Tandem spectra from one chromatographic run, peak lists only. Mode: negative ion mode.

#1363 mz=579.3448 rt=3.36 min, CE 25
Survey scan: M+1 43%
strong (>30%): 575.751 277.122 102.955 141.096 215.087

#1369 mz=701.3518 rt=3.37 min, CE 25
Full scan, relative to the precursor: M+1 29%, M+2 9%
strong (>30%): 158.975 115.920
medium (5-30%): 100.932 284.132 288.830 236.980 241.146 170.060 100.021

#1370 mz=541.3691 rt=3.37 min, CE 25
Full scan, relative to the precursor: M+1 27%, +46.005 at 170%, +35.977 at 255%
strong (>30%): 277.122 281.249
medium (5-30%): 137.063 253.940 191.974 86.882

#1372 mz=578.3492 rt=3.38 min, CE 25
strong (>30%): 120.858 215.169 398.085 217.224 84.886

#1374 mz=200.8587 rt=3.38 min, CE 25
strong (>30%): 200.859
medium (5-30%): 99.924 139.111 183.102 99.877 92.969

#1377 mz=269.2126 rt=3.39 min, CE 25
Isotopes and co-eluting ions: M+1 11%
strong (>30%): 269.213
medium (5-30%): 269.154 268.140 268.740

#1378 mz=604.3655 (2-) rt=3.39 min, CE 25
strong (>30%): 803.955 844.917 876.886 380.345 698.935 92.453 97.482 149.445 102.109 151.378 261.557 83.407 128.953

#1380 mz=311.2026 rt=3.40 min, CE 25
strong (>30%): 174.956
medium (5-30%): 189.885 111.839 185.848

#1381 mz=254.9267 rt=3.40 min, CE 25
strong (>30%): 186.940
medium (5-30%): 78.957 122.871

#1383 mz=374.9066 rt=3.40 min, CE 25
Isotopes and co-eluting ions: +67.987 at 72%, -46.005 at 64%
strong (>30%): 102.955 97.479 90.498

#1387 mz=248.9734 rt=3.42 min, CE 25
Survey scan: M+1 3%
strong (>30%): 248.973
weak (<5%): 112.984

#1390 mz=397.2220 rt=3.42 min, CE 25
strong (>30%): 397.222
medium (5-30%): 146.922 192.928

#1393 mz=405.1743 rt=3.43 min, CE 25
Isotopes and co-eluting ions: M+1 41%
strong (>30%): 405.173 116.927 99.924 144.953

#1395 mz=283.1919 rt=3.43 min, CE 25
strong (>30%): 283.191
medium (5-30%): 169.028

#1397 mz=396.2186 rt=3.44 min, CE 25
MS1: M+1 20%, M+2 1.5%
strong (>30%): 396.218
weak (<5%): 191.946 387.139 194.851 272.111 313.815

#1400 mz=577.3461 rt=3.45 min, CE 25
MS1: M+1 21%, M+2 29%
strong (>30%): 97.480 304.915 177.350 119.477 277.263 328.754 97.475

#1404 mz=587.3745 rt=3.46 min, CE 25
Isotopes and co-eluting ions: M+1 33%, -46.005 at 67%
strong (>30%): 97.476 176.209 96.238 277.124 141.657
medium (5-30%): 167.813

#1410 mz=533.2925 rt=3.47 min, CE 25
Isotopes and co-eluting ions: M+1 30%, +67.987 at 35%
strong (>30%): 465.304
weak (<5%): 80.000 198.090 116.982

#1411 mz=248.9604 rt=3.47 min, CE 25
strong (>30%): 112.984

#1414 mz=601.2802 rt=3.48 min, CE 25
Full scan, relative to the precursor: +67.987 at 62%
strong (>30%): 465.304 189.103 515.611 211.919 139.947 213.881

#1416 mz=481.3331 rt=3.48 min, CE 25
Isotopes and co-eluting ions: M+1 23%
strong (>30%): 409.311 97.477 481.332 97.482 353.486
medium (5-30%): 237.467 233.969

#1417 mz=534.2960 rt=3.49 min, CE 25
strong (>30%): 466.307
medium (5-30%): 97.478 292.859 93.461 174.891 131.669

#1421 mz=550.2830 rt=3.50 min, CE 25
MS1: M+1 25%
strong (>30%): 550.285 465.305 97.478

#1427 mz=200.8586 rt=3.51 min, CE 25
strong (>30%): 200.859 139.112
medium (5-30%): 99.924 150.089 89.081 183.103 97.027 109.033 110.021

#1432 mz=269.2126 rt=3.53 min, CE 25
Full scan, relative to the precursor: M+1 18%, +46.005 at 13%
strong (>30%): 269.212
medium (5-30%): 153.441 97.477 174.287 88.503 98.670

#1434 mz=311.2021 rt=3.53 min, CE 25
strong (>30%): 174.955
medium (5-30%): 149.097 146.961 125.868 190.972 305.076 96.970

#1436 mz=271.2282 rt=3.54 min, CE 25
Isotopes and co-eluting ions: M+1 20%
strong (>30%): 271.228
medium (5-30%): 216.907 215.245

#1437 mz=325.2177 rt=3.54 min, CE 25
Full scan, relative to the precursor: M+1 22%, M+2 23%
strong (>30%): 325.217
medium (5-30%): 273.854 281.905 154.144 181.937

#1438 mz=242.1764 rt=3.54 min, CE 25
strong (>30%): 242.176 174.956
medium (5-30%): 119.717 156.980 99.787 99.718 91.406 94.535

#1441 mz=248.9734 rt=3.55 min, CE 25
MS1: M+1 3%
strong (>30%): 248.973
weak (<5%): 112.984

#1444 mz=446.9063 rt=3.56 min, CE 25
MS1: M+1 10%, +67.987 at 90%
strong (>30%): 174.956 242.943 97.480
medium (5-30%): 118.917 144.529

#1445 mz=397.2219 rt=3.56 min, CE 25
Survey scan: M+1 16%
strong (>30%): 397.223 192.928 146.922
medium (5-30%): 260.918 315.927 116.904 119.031 136.136

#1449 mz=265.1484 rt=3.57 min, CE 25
strong (>30%): 265.148
medium (5-30%): 155.980 96.958 225.796

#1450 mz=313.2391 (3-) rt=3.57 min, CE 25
strong (>30%): 575.724 313.238 75.007 244.899 276.575 233.468 230.198
medium (5-30%): 97.477 90.055 113.309 302.232 433.318 427.341 435.758

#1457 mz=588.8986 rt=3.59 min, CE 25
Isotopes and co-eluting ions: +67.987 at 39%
strong (>30%): 575.724 112.984
medium (5-30%): 95.008 113.130 230.887 526.186 115.086

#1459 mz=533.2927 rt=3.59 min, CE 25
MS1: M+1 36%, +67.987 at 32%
strong (>30%): 465.305
medium (5-30%): 192.927 533.291 119.096 191.119 83.085 194.803

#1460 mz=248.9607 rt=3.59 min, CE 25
strong (>30%): 112.984

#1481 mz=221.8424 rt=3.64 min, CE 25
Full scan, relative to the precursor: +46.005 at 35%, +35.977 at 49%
strong (>30%): 221.842
medium (5-30%): 162.838 178.122 161.894 116.024 178.138

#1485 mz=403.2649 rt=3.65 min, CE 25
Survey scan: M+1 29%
strong (>30%): 403.265
medium (5-30%): 129.181 97.478 248.451 114.235 376.961 141.156

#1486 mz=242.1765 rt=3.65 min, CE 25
strong (>30%): 242.175 174.956
medium (5-30%): 192.074 112.940

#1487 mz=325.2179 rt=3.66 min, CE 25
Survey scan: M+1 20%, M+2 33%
strong (>30%): 325.218
medium (5-30%): 323.362 177.879 123.940 215.153 183.237

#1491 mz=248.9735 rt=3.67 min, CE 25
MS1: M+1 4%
strong (>30%): 248.973
weak (<5%): 112.984

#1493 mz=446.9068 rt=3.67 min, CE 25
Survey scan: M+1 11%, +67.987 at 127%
strong (>30%): 174.955
medium (5-30%): 242.944 97.481 152.342 401.659 181.264 92.758 373.530 216.325

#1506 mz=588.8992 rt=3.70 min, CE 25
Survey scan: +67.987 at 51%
strong (>30%): 112.984 391.025 392.438 339.902

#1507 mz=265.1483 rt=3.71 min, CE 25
strong (>30%): 265.148
medium (5-30%): 97.479 194.364

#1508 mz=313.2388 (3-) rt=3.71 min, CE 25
strong (>30%): 575.744 75.006 313.239 114.935
medium (5-30%): 248.973 862.757 370.242 875.270 243.518 99.848 427.735 700.712

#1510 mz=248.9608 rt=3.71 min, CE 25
strong (>30%): 112.984

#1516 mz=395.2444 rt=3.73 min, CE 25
strong (>30%): 190.928 146.937 395.245 174.955 325.114
medium (5-30%): 162.153 248.944

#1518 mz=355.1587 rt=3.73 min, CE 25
strong (>30%): 355.157 116.927 97.481
medium (5-30%): 99.924 97.476 114.500 159.472 110.448 104.564

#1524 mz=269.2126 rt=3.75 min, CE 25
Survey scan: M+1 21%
strong (>30%): 269.213
medium (5-30%): 105.124

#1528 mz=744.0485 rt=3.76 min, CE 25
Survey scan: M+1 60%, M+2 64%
strong (>30%): 254.938 97.476 97.481 79.384 80.605

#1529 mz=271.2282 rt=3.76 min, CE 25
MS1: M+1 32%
strong (>30%): 271.228 97.477
medium (5-30%): 132.816 168.238 149.525 162.534

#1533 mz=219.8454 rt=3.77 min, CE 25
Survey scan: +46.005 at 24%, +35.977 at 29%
strong (>30%): 219.845
medium (5-30%): 159.894

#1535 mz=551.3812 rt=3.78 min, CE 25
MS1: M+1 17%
strong (>30%): 371.385 421.177 206.786 129.050

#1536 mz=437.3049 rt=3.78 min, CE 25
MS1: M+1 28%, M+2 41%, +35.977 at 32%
strong (>30%): 183.019 317.309 299.235 148.084

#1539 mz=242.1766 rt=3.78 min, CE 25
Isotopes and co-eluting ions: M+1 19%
strong (>30%): 174.955 242.177 97.481
medium (5-30%): 146.960 97.475 145.619

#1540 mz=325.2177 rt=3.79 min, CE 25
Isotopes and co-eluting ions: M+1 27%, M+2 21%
strong (>30%): 325.218
medium (5-30%): 97.478 196.825 95.716 84.619

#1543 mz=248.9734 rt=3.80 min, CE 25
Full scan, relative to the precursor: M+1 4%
strong (>30%): 248.973
weak (<5%): 112.984

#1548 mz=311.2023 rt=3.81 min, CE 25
strong (>30%): 174.955 311.198
medium (5-30%): 146.960 169.871 117.935 245.782 137.120

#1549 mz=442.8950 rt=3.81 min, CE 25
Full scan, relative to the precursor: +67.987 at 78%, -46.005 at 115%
strong (>30%): 374.281 102.955 121.900 188.000 333.162

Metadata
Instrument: Thermo Q Exactive Orbitrap
Preparation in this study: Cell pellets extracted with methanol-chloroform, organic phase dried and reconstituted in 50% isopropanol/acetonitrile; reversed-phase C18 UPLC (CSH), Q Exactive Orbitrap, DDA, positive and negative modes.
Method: negative ion mode
Run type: pooled QC
Run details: sample source: Renal cancer cells (RCC4) Factor Value[Ion; material: Renal cancer cells (RCC4)
Title: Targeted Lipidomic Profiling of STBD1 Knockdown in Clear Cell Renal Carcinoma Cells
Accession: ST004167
